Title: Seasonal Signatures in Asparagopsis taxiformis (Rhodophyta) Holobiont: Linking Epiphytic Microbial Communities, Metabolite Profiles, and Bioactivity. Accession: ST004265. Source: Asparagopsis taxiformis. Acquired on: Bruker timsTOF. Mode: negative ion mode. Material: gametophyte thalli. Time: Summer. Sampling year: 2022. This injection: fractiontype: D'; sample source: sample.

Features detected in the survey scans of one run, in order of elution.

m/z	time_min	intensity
143.916	0.28	2.2e3
306.898	0.28	1.5e3
140.978	0.33	1.1e3
134.923	0.35	1.1e3
244.909	0.44	2.9e3
118.999	0.48	6.6e3
140.983	0.48	6.5e3
240.901	0.48	5.5e3
129.019	0.48	3.5e3
326.813	0.51	7.1e3
328.849	0.51	7.0e3
318.846	0.51	6.7e3
324.858	0.51	6.6e3
173.271	0.51	6.6e3
206.930	0.51	6.5e3
484.672	0.51	6.4e3
314.816	0.51	6.4e3
290.853	0.51	6.3e3
410.739	0.51	6.3e3
100.988	0.51	5.9e3
208.911	0.51	5.8e3
226.875	0.51	5.1e3
316.744	0.51	4.9e3
326.833	0.51	4.6e3
338.854	0.51	4.6e3
396.839	0.51	3.5e3
356.844	0.53	6.0e3
406.781	0.53	5.6e3
286.856	0.53	5.5e3
358.843	0.53	5.4e3
316.814	0.53	4.9e3
298.839	0.53	4.6e3
115.076	0.53	4.6e3
111.009	0.53	3.1e3
269.819	0.56	4.3e3
464.703	0.56	4.2e3
402.818	0.56	3.8e3
359.015	0.59	6.0e3
462.705	0.59	4.5e3
159.015	0.59	3.5e3
380.781	0.59	3.4e3
292.691	0.59	2.5e3
234.976	0.59	2.4e3
188.903	0.59	2.3e3
220.996	0.62	6.9e3
160.977	0.62	4.4e3
290.971	0.62	4.0e3
317.004	0.62	3.3e3
318.967	0.62	3.3e3
360.977	0.62	3.2e3
255.233	0.62	1.7e3
232.929	0.62	1.4e3
446.674	0.66	6.3e3
444.675	0.66	5.1e3
448.672	0.66	4.2e3
442.677	0.66	1.3e3
528.598	0.68	2.4e3
169.901	0.68	1.7e3
358.822	0.71	4.6e3
362.817	0.71	4.1e3
171.899	0.73	1.8e3
217.888	0.75	3.8e3
153.916	0.75	2.8e3
386.738	0.77	2.9e3
219.885	0.77	1.6e3
168.947	0.79	6.2e3
384.741	0.79	1.8e3
388.736	0.83	1.8e3
306.829	0.88	1.2e3
380.780	1.07	1.6e3
460.707	1.09	1.7e3
420.779	1.12	1.2e3
462.704	1.14	2.4e3
382.778	1.14	1.6e3
418.780	1.14	1.1e3
234.976	1.31	1.1e3
322.863	1.38	1.8e3
256.891	1.40	2.6e3
298.901	1.40	1.5e3
269.818	1.47	1.6e3
414.751	1.48	1.5e3
116.951	1.52	1.2e3
150.922	1.55	1.4e3
242.849	1.57	2.3e3
446.674	1.60	5.0e3
359.824	1.62	2.4e3
448.688	1.62	2.4e3
530.596	1.64	1.2e3
528.598	1.71	2.3e3
526.600	1.71	2.2e3
361.822	1.71	1.4e3
448.673	1.72	3.4e3
240.851	1.72	1.4e3
444.676	1.76	3.5e3
338.753	1.79	1.6e3
260.883	1.79	1.6e3
116.951	1.79	1.3e3
266.830	1.81	1.4e3
530.596	1.81	1.3e3
336.755	1.86	1.7e3
